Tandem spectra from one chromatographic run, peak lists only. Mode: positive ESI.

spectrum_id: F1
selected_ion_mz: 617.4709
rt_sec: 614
617.463: 999
539.992: 320
540.027: 312
505.343: 283
614.080: 247
615.420: 247
558.022: 208
508.359: 192
247.935: 177
343.212: 177
582.346: 173
457.987: 169
201.094: 165
317.231: 163
203.134: 159
397.755: 159
478.011: 155
573.355: 155
291.125: 153
393.217: 149
578.998: 147
455.982: 145

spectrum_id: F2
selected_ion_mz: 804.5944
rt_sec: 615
804.594: 999
802.623: 187
146.979: 138
111.071: 132
114.066: 102
213.112: 95
524.280: 94
311.254: 93
692.482: 93
563.461: 90
415.978: 86
461.364: 84
586.552: 84
351.240: 81
737.032: 79
553.419: 75
267.277: 73
655.033: 72
801.586: 72
362.245: 69
578.514: 69
457.263: 67

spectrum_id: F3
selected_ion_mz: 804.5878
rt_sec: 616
804.591: 999
604.461: 227
605.455: 166
580.345: 128
649.487: 122
692.464: 122
300.054: 118
673.445: 108
520.337: 106
482.408: 104
373.105: 101
356.185: 97
468.997: 95
802.625: 95
151.035: 94
337.179: 89
802.570: 89
802.524: 87
408.204: 85
735.450: 79
577.234: 75
747.386: 75

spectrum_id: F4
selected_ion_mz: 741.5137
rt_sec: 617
741.510: 999
433.355: 165
738.687: 153
184.946: 136
337.250: 131
739.454: 129
233.175: 120
587.423: 113
137.096: 111
165.004: 108
242.129: 105
488.358: 104
506.294: 98
408.313: 97
661.973: 97
347.248: 92
440.331: 87
697.426: 87
370.252: 85
406.311: 84
306.288: 81
519.361: 81

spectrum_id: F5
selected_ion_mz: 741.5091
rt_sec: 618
741.500: 999
280.024: 169
251.121: 167
352.216: 167
739.015: 151
115.965: 146
421.321: 128
461.344: 124
507.009: 124
317.205: 121
406.265: 118
408.332: 118
257.865: 116
653.448: 115
408.298: 113
178.853: 111
361.089: 111
543.134: 111
195.003: 110
592.997: 108
315.188: 105
583.289: 102

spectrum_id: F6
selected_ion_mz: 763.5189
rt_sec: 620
101.071: 999
118.952: 168
761.556: 149
100.106: 146
98.070: 144
184.073: 138
219.208: 138
722.956: 116
457.303: 111
576.500: 100
610.276: 99
761.290: 94
622.984: 91
551.334: 85
657.716: 83
704.594: 83
189.165: 81
243.167: 81
666.470: 75
706.525: 69
665.391: 64
698.355: 63

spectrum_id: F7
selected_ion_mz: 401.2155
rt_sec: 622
352.678: 999
353.677: 831
353.181: 644
324.652: 476
115.965: 435
354.185: 237
246.090: 158
262.051: 153
264.101: 153
345.674: 143
325.149: 129
354.674: 126
96.028: 124
345.181: 115
248.077: 103
352.760: 101
258.078: 99
317.136: 91
349.983: 90
278.096: 87
357.940: 87
303.120: 86

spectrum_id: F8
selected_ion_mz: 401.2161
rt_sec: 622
352.679: 999
353.185: 508
353.680: 298
354.176: 286
246.092: 228
147.118: 227
278.082: 160
355.173: 151
247.096: 131
191.147: 124
248.074: 117
117.961: 112
354.690: 111
309.980: 109
271.108: 88
346.167: 88
293.098: 83
339.989: 82
259.073: 80
218.035: 78
292.075: 77
264.108: 73

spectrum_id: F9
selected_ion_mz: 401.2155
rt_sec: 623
352.682: 999
353.182: 563
353.683: 303
117.956: 269
399.237: 248
354.170: 242
339.001: 190
399.285: 172
278.080: 137
349.989: 133
119.953: 130
339.957: 130
248.068: 127
347.985: 127
127.955: 125
275.978: 124
272.097: 111
202.056: 109
380.700: 109
329.981: 107
315.933: 104
265.098: 103

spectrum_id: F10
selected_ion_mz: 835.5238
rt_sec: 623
173.078: 999
686.448: 243
685.432: 213
355.071: 145
779.019: 89
372.103: 85
224.061: 73
174.088: 67
356.070: 66
755.350: 61
174.104: 59
297.076: 56
478.357: 49
250.264: 48
357.064: 47
832.083: 47
338.276: 46
341.014: 45
185.025: 45
299.061: 43
431.080: 43
490.372: 42

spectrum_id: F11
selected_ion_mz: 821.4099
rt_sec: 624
685.436: 999
686.442: 381
818.576: 176
183.131: 125
146.987: 123
477.322: 114
604.076: 110
631.300: 105
158.110: 102
355.142: 97
253.009: 90
164.119: 89
696.950: 89
382.217: 87
399.007: 87
705.463: 87
739.031: 81
251.099: 77
684.561: 77
664.450: 70
758.586: 68
685.307: 66

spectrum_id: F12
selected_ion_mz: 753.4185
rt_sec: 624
685.432: 999
686.443: 279
691.900: 163
691.432: 155
324.340: 131
339.231: 131
647.436: 130
175.147: 112
509.290: 102
121.108: 100
361.162: 99
705.309: 95
751.575: 95
495.240: 93
495.279: 91
751.505: 91
591.354: 84
589.542: 80
619.525: 79
692.405: 79
720.385: 76
750.526: 72

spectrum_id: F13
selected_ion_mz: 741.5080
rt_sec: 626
741.503: 999
685.435: 130
718.986: 78
177.162: 77
195.001: 65
115.114: 65
147.066: 65
161.017: 62
540.948: 57
181.093: 56
577.514: 54
362.108: 50
673.001: 50
424.261: 48
293.137: 47
119.956: 45
223.013: 44
738.190: 43
497.008: 42
145.096: 42
739.816: 42
573.407: 39

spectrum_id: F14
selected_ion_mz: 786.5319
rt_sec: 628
124.084: 999
123.089: 351
551.333: 250
128.147: 240
184.076: 230
168.000: 190
692.972: 188
341.217: 176
637.953: 174
343.136: 147
105.071: 141
496.276: 141
125.089: 139
551.421: 139
251.068: 129
628.463: 127
504.235: 117
559.535: 113
285.039: 111
286.177: 111
783.713: 111
411.233: 107

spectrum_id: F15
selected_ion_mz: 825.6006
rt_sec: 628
477.318: 999
158.963: 171
803.562: 127
685.449: 122
359.214: 104
331.156: 96
603.521: 94
611.021: 90
477.270: 89
682.973: 81
389.210: 78
823.629: 76
511.149: 75
619.154: 70
822.558: 70
123.039: 69
197.088: 68
478.316: 68
479.305: 67
164.111: 66
453.290: 63
387.998: 61

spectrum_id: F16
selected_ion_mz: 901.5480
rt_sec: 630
563.223: 999
623.248: 871
901.538: 375
624.256: 309
625.247: 230
564.228: 220
608.248: 220
205.044: 218
559.511: 199
564.188: 190
589.241: 190
606.251: 173
359.169: 157
565.240: 157
225.026: 152
236.165: 150
337.090: 147
371.133: 145
575.295: 145
609.188: 142
842.515: 138
607.257: 135

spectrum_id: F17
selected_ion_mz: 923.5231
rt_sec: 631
569.215: 999
645.227: 350
923.524: 284
570.230: 238
919.639: 158
646.227: 156
644.227: 149
618.470: 138
437.230: 119
920.719: 119
571.229: 113
920.623: 105
613.194: 99
569.282: 97
920.675: 97
264.189: 95
158.962: 92
257.127: 92
645.277: 92
225.012: 84
614.215: 81
698.020: 81

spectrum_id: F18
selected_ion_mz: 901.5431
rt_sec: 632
623.245: 999
563.224: 496
901.554: 288
624.246: 247
622.239: 233
591.232: 182
564.220: 180
899.297: 168
897.669: 162
237.037: 156
564.178: 146
756.582: 142
402.277: 138
687.136: 138
897.515: 138
661.239: 136
371.176: 132
609.271: 130
701.736: 130
575.283: 124
669.137: 118
898.598: 118

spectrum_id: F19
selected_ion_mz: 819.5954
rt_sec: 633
819.597: 999
817.587: 917
707.462: 276
817.488: 128
158.972: 116
737.963: 116
548.406: 110
727.973: 110
660.507: 107
597.113: 105
591.501: 101
753.554: 99
778.618: 95
535.003: 92
487.293: 87
263.139: 84
553.340: 82
256.960: 81
268.820: 78
736.979: 78
252.961: 77
320.998: 77

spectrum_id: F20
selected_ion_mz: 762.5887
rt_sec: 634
762.590: 999
606.489: 532
650.503: 367
650.461: 342
382.222: 281
608.476: 265
169.108: 239
470.981: 222
759.499: 198
759.574: 198
288.125: 192
290.216: 184
319.259: 179
263.237: 173
189.088: 169
331.236: 163
337.223: 161
377.018: 159
651.469: 159
760.586: 159
260.912: 157
715.386: 157

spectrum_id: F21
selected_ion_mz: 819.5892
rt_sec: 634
819.597: 999
817.585: 396
707.469: 280
537.232: 98
706.503: 96
567.071: 94
138.049: 91
383.190: 79
473.260: 75
479.183: 74
815.532: 69
706.448: 64
418.945: 62
705.438: 60
541.426: 58
536.231: 57
654.250: 54
708.495: 54
135.086: 53
448.219: 52
749.247: 52
711.054: 51

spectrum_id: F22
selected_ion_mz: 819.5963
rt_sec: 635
819.588: 999
817.583: 130
622.978: 80
707.478: 76
460.276: 65
764.862: 60
166.939: 54
137.969: 51
483.384: 51
289.087: 50
595.383: 50
137.128: 49
479.220: 49
306.138: 47
723.532: 47
708.513: 47
325.237: 45
477.345: 45
492.359: 45
269.083: 44
361.329: 44
724.341: 44

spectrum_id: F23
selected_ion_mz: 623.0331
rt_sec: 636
623.031: 999
540.006: 957
477.990: 623
558.018: 364
415.971: 358
455.991: 299
393.961: 213
413.974: 136
475.999: 131
541.020: 131
351.963: 108
519.993: 102
331.963: 99
478.973: 98
416.965: 96
457.987: 93
248.985: 92
539.928: 87
453.152: 83
373.964: 83
372.190: 80
311.947: 80

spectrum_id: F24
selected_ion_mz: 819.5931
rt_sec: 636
819.595: 999
817.578: 310
483.004: 171
818.077: 165
157.096: 155
817.628: 127
708.479: 125
241.072: 122
215.064: 114
682.850: 114
707.497: 112
708.925: 111
336.976: 105
477.176: 105
710.505: 103
160.101: 101
797.028: 101
816.878: 100
750.317: 92
756.957: 90
521.295: 87
685.436: 87

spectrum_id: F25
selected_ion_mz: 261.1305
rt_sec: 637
261.130: 999
219.189: 93
184.092: 76
190.005: 59
204.109: 52

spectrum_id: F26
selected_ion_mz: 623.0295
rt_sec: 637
623.034: 999
540.008: 888
558.017: 382
477.990: 289
413.971: 266
475.993: 244
415.978: 196
393.968: 163
541.000: 115
455.979: 100
621.361: 93
373.965: 83
457.982: 82
353.988: 69
541.076: 69
620.364: 69
331.981: 67
395.972: 67
290.942: 65
420.671: 63
479.000: 63
292.010: 59

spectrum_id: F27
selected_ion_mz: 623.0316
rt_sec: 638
623.033: 999
540.009: 747
477.987: 383
558.017: 319
393.977: 224
478.999: 218
475.997: 189
351.967: 167
373.966: 154
455.979: 152
267.946: 136
331.955: 133
413.981: 116
415.966: 91
254.928: 79
476.054: 77
539.881: 71
117.965: 70
292.924: 69
435.980: 68
237.004: 66
271.928: 66

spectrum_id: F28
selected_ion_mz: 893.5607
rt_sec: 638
539.241: 999
893.555: 546
540.251: 279
615.265: 211
616.264: 132
539.033: 77
541.245: 73
310.001: 64
618.261: 63
538.240: 57
614.252: 53
406.924: 49
571.230: 48
843.553: 47
216.923: 45
844.408: 45
827.010: 43
467.113: 37
497.243: 35
584.253: 35
617.192: 35
856.329: 35

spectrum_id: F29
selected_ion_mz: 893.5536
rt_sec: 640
539.235: 999
615.255: 402
893.558: 345
540.244: 330
616.265: 101
583.227: 94
541.244: 63
724.125: 56
525.218: 55
659.000: 46
552.435: 44
484.226: 42
191.111: 40
616.222: 36
272.958: 36
562.892: 36
575.485: 35
458.979: 35
621.999: 34
539.121: 32
584.227: 31
607.039: 31

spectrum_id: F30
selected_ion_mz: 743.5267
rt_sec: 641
743.524: 999
243.062: 151
654.547: 145
217.073: 143
385.238: 143
606.961: 142
740.628: 137
501.370: 134
259.159: 119
572.462: 113
683.633: 111
337.063: 106
662.934: 106
371.192: 105
593.125: 105
699.470: 105
740.063: 100
741.484: 100
631.433: 93
363.020: 90
219.135: 88
245.106: 87

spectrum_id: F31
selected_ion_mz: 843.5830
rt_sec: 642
214.150: 999
519.991: 622
508.358: 615
231.195: 587
840.458: 559
805.984: 538
761.870: 524
349.194: 510
841.637: 510
190.965: 503
841.600: 503
773.592: 468
664.583: 454
459.264: 440
540.924: 419
758.061: 391
507.391: 384
734.064: 377
357.062: 370
675.262: 356
411.291: 321
785.491: 314

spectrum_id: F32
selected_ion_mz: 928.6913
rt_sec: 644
928.695: 999
589.168: 222
360.151: 215
151.103: 209
317.164: 207
542.215: 180
274.137: 177
582.389: 175
584.307: 171
797.598: 168
866.623: 168
926.568: 164
791.521: 162
603.184: 159
349.228: 155
363.000: 155
683.553: 150
579.379: 144
870.647: 144
697.466: 137
591.165: 135
650.245: 132

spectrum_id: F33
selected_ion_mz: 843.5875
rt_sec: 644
843.598: 999
665.006: 180
659.094: 140
568.206: 127
368.153: 121
743.496: 121
777.576: 121
613.029: 115
293.069: 114
779.538: 114
345.207: 112
486.257: 110
167.141: 98
827.911: 98
682.638: 93
840.126: 85
626.461: 79
773.495: 79
567.207: 76
436.943: 74
315.184: 72
520.364: 64

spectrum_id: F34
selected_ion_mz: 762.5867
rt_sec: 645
762.590: 999
650.465: 317
606.477: 198
538.339: 124
651.452: 114
494.339: 111
604.466: 98
548.374: 87
426.221: 85
492.332: 85
652.469: 76
418.296: 75
418.253: 71
362.205: 68
324.145: 67
400.242: 64
606.533: 64
144.090: 63
539.347: 63
521.335: 62
382.225: 58
436.286: 57

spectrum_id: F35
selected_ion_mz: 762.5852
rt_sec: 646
762.588: 999
650.462: 370
538.337: 128
362.197: 108
539.339: 84
606.475: 75
306.134: 70
380.205: 67
494.343: 67
651.474: 67
184.095: 51
652.466: 50
530.379: 46
446.255: 45
408.204: 43
540.257: 42
605.474: 42
382.214: 41
505.409: 41
316.119: 40
392.293: 39
244.139: 38

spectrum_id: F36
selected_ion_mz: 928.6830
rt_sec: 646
928.683: 999
627.256: 167
542.231: 156
363.207: 130
539.250: 129
925.552: 119
261.196: 115
597.254: 111
716.014: 109
909.539: 107
908.534: 102
868.664: 101
628.251: 97
335.015: 96
537.213: 96
682.290: 96
157.125: 93
305.991: 89
818.022: 89
312.172: 87
926.685: 84
597.385: 80

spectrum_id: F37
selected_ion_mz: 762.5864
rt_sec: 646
762.586: 999
650.459: 374
538.333: 160
539.334: 146
606.474: 133
651.469: 106
306.130: 95
520.323: 94
362.197: 84
607.477: 83
494.345: 83
495.351: 77
604.453: 74
316.105: 52
492.327: 52
307.127: 49
426.206: 47
260.125: 46
392.276: 45
390.185: 43
184.089: 41
408.207: 40

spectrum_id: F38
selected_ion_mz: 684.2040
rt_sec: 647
359.030: 999
355.070: 839
341.020: 545
429.086: 515
239.094: 372
147.066: 360
360.028: 354
221.080: 344
299.064: 253
225.044: 196
167.054: 175
342.014: 159
281.047: 156
241.088: 141
344.021: 141
343.032: 138
361.034: 133
207.027: 130
285.010: 129
286.999: 128
400.993: 121
227.040: 119

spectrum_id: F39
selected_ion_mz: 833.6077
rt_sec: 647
833.613: 999
355.071: 497
267.084: 417
356.067: 254
831.592: 229
285.095: 168
359.026: 152
773.581: 140
357.060: 133
239.090: 126
355.020: 125
296.103: 106
149.043: 103
417.045: 103
281.054: 89
447.095: 79
721.508: 76
662.469: 76
798.651: 74
207.031: 73
221.082: 70
496.998: 70

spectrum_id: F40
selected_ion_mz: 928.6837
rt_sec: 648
928.686: 999
627.251: 288
926.678: 211
362.155: 206
907.526: 201
925.533: 180
326.138: 147
156.994: 140
907.485: 135
628.263: 124
596.245: 121
868.645: 121
542.222: 117
462.375: 114
385.995: 112
323.107: 110
367.088: 109
651.234: 104
311.066: 102
541.223: 100
334.174: 96
379.304: 93

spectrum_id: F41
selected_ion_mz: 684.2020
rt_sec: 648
359.030: 999
355.071: 466
225.042: 459
221.088: 390
239.097: 380
429.088: 364
341.022: 331
342.014: 300
281.053: 271
149.043: 261
207.030: 242
167.053: 228
299.060: 224
360.038: 177
431.097: 169
356.065: 140
285.014: 135
419.993: 131
342.997: 130
361.029: 128
147.058: 123
430.085: 115

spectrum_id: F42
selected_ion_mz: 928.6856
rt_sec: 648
928.690: 999
926.673: 200
795.349: 120
334.171: 85
756.545: 84
816.557: 80
362.163: 79
869.669: 77
337.002: 76
593.162: 59
925.539: 59
500.204: 58
527.305: 57
926.360: 57
357.271: 55
666.271: 55
844.097: 55
642.429: 54
907.526: 54
491.205: 53
805.620: 53
761.643: 52

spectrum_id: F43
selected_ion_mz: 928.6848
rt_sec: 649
928.683: 999
926.676: 157
868.655: 110
869.671: 103
926.563: 98
552.271: 84
816.558: 84
360.143: 84
520.242: 74
334.170: 67
488.435: 67
288.156: 66
341.001: 66
542.262: 66
261.129: 63
757.535: 62
272.172: 61
544.991: 61
629.261: 61
627.265: 59
925.546: 59
231.059: 58

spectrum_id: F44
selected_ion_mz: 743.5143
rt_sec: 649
743.519: 999
741.498: 151
349.188: 146
677.408: 118
271.170: 109
740.147: 103
226.956: 102
577.353: 100
419.193: 99
459.003: 98
517.091: 98
562.942: 92
194.991: 88
246.885: 79
501.430: 76
699.501: 75
676.510: 72
408.301: 70
681.942: 70
741.659: 70
133.972: 69
541.459: 69

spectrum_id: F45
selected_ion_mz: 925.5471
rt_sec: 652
925.544: 999
684.293: 671
542.232: 569
627.460: 513
629.269: 509
771.731: 472
613.244: 439
923.683: 439
257.111: 435
539.240: 402
554.184: 393
316.953: 384
540.236: 379
227.159: 365
481.208: 365
238.047: 351
541.223: 351
922.675: 338
148.980: 333
282.210: 328
921.668: 328
682.306: 319

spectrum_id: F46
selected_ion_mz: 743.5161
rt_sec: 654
743.522: 999
456.958: 141
196.016: 140
741.505: 140
176.068: 130
162.911: 128
132.067: 126
142.943: 126
267.170: 126
278.915: 111
336.007: 109
682.580: 104
116.979: 98
401.239: 98
228.012: 92
369.219: 89
413.414: 89
258.994: 86
740.083: 86
523.380: 84
695.054: 82
525.307: 81

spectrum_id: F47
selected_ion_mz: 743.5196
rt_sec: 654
743.523: 999
659.287: 153
200.957: 129
269.012: 127
615.498: 126
138.089: 122
443.129: 121
603.502: 119
514.268: 112
741.584: 112
315.192: 107
246.057: 102
662.999: 100
741.474: 99
559.362: 97
499.312: 95
674.950: 93
207.030: 80
661.970: 76
676.267: 75
601.533: 71
727.056: 68

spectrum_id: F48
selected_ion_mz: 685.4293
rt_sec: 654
685.438: 999
194.077: 178
259.134: 140
368.964: 137
281.056: 115
557.396: 112
360.033: 108
551.245: 105
311.293: 103
432.340: 97
349.244: 95
341.011: 93
429.055: 93
307.119: 88
646.995: 88
300.043: 85
571.394: 85
266.182: 83
417.214: 65
431.086: 63
682.214: 45

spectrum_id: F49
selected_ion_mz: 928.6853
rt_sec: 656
793.587: 999
796.022: 880
871.232: 806
362.148: 788
926.550: 788
653.266: 779
866.652: 761
926.653: 751
927.157: 706
801.089: 688
380.153: 678
683.332: 678
478.976: 651
528.226: 642
925.520: 642
337.977: 633
926.169: 633
510.392: 623
509.992: 614
517.223: 578
858.984: 578
605.225: 550

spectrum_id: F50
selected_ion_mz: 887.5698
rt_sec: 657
887.559: 999
136.005: 142
415.026: 133
856.560: 112
270.017: 106
461.374: 104
519.844: 103
593.276: 100
595.272: 92
684.397: 86
809.555: 85
306.218: 79
611.276: 79
837.364: 79
142.937: 76
830.415: 76
885.631: 70
525.297: 69
592.259: 68
610.260: 65
521.240: 64
594.267: 57

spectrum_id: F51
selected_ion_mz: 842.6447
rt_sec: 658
842.645: 999
840.632: 332
565.244: 236
730.512: 88
728.503: 85
503.228: 80
388.233: 78
727.419: 76
705.477: 66
279.070: 62
613.493: 62
838.381: 62
406.266: 61
623.174: 58
227.136: 54
478.325: 54
640.924: 52
158.964: 51
505.248: 51
329.170: 44
763.946: 44
566.234: 43

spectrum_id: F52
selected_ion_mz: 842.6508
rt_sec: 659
842.659: 999
840.631: 358
565.245: 242
358.238: 104
503.249: 102
504.255: 95
619.405: 88
521.250: 85
566.254: 85
730.540: 78
503.336: 61
477.270: 59
618.433: 54
125.077: 50
556.471: 49
728.518: 49
614.450: 48
731.555: 48
733.493: 47
170.973: 43
345.206: 43
622.028: 43

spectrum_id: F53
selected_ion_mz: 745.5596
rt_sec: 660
745.560: 999
633.430: 159
634.427: 125
521.313: 113
635.439: 50
633.498: 43
743.526: 32
634.361: 27
135.119: 26
463.190: 23
443.962: 21
504.237: 21
222.049: 20
275.089: 20
142.004: 19
117.965: 18
437.317: 18
198.076: 16
409.176: 16
589.412: 16
521.567: 16
545.506: 16

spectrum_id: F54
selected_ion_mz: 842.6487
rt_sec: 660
842.646: 999
840.631: 120
565.246: 75
730.508: 60
503.254: 40
566.266: 36
477.324: 35
167.080: 29
534.215: 29
631.392: 29
218.103: 28
305.974: 28
820.548: 28
166.096: 26
242.150: 26
618.348: 24
263.147: 23
367.206: 23
708.375: 23
840.135: 23
787.537: 23
236.023: 22

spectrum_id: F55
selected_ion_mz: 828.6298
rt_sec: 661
391.285: 999
575.417: 309
222.156: 241
322.219: 174
280.163: 143
319.082: 134
275.170: 128
170.086: 112
208.040: 110
221.239: 110
392.288: 109
391.059: 105
361.228: 103
149.043: 101
165.084: 95
403.019: 93
746.018: 93
378.270: 91
390.909: 89
200.956: 87
321.206: 87
629.491: 87

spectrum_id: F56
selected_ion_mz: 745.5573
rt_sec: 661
745.563: 999
633.441: 207
521.308: 131
634.452: 93
635.454: 76
635.492: 41
522.297: 37
304.952: 28
409.188: 28
175.029: 28
216.912: 27
685.368: 26
703.259: 26
743.496: 26
135.082: 25
507.330: 24
728.527: 23
185.034: 22
529.035: 22
661.514: 21
603.292: 21
684.493: 21

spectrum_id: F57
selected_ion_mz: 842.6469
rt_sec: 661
842.639: 999
840.621: 192
730.523: 95
566.256: 78
728.496: 76
616.371: 68
730.562: 59
565.231: 55
503.249: 51
731.313: 48
469.222: 46
506.272: 43
538.005: 43
734.497: 40
731.530: 40
419.008: 39
813.685: 38
604.474: 38
618.394: 37
642.963: 35
521.318: 33
197.012: 31

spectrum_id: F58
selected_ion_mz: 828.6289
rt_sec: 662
828.637: 999
391.285: 676
392.285: 388
222.162: 138
207.134: 110
279.149: 104
194.129: 102
349.232: 77
265.089: 68
208.137: 67
234.159: 66
350.249: 66
165.166: 61
575.431: 54
575.482: 54
826.358: 54
275.109: 54
283.010: 52
147.066: 50
393.277: 49
354.195: 46
587.396: 46

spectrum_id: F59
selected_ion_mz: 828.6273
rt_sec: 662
828.617: 999
391.282: 419
392.280: 174
207.133: 108
575.419: 96
222.158: 79
576.420: 77
321.204: 75
298.210: 58
356.040: 54
773.525: 54
575.333: 53
179.108: 51
826.294: 50
319.099: 47
185.070: 45
132.979: 44
208.073: 44
825.558: 44
826.651: 44
273.126: 43
502.440: 42

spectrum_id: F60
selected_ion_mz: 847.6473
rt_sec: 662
847.651: 999
843.656: 645
844.646: 604
845.637: 456
732.567: 181
616.460: 179
299.067: 175
766.274: 175
589.439: 173
369.216: 149
572.817: 146
350.175: 142
158.964: 140
281.174: 140
161.022: 134
293.077: 132
495.305: 130
689.436: 126
845.537: 126
568.259: 118
734.521: 118
540.233: 116

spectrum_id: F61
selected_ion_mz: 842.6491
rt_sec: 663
842.637: 999
840.635: 158
730.515: 85
840.710: 48
388.257: 45
728.505: 45
712.695: 45
776.648: 38
177.079: 37
600.408: 37
437.771: 34
732.560: 34
477.313: 33
565.249: 33
272.118: 31
727.601: 30
175.000: 30
424.123: 30
731.523: 29
839.680: 28
785.608: 26
504.222: 25

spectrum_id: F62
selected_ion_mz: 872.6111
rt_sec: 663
872.611: 999
869.675: 179
537.014: 171
739.115: 145
351.984: 140
513.371: 136
745.563: 136
567.159: 134
362.950: 132
825.671: 132
851.769: 132
399.180: 129
115.106: 123
592.269: 123
703.359: 123
705.484: 123
602.085: 116
764.511: 114
184.879: 112
704.943: 112
594.283: 110
785.083: 106

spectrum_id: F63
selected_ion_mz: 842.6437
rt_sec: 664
842.649: 999
840.635: 174
730.532: 95
617.383: 47
618.420: 40
839.690: 39
506.267: 36
525.351: 33
619.408: 33
728.497: 29
731.551: 28
616.382: 27
435.181: 26
402.798: 25
807.822: 23
297.101: 23
838.291: 23
730.438: 21
394.182: 21
477.314: 21
822.222: 21
378.252: 20

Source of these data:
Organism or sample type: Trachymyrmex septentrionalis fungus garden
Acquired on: maXis
Study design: Fungus gardens of the ant Trachymyrmex septentrionalis were extracted and profiled by LC-MS/MS for metabolomics. Samples are numbered fungus garden extracts with no explicit treatment groups, alongside methanol blanks and standard mixes.
Material: fungus garden
Method: C18 UHPLC, maXis Q-TOF ESI
Extract: DCM:MeOH 2:1
Project: 20180213 NSF FGA metadata MassIVE
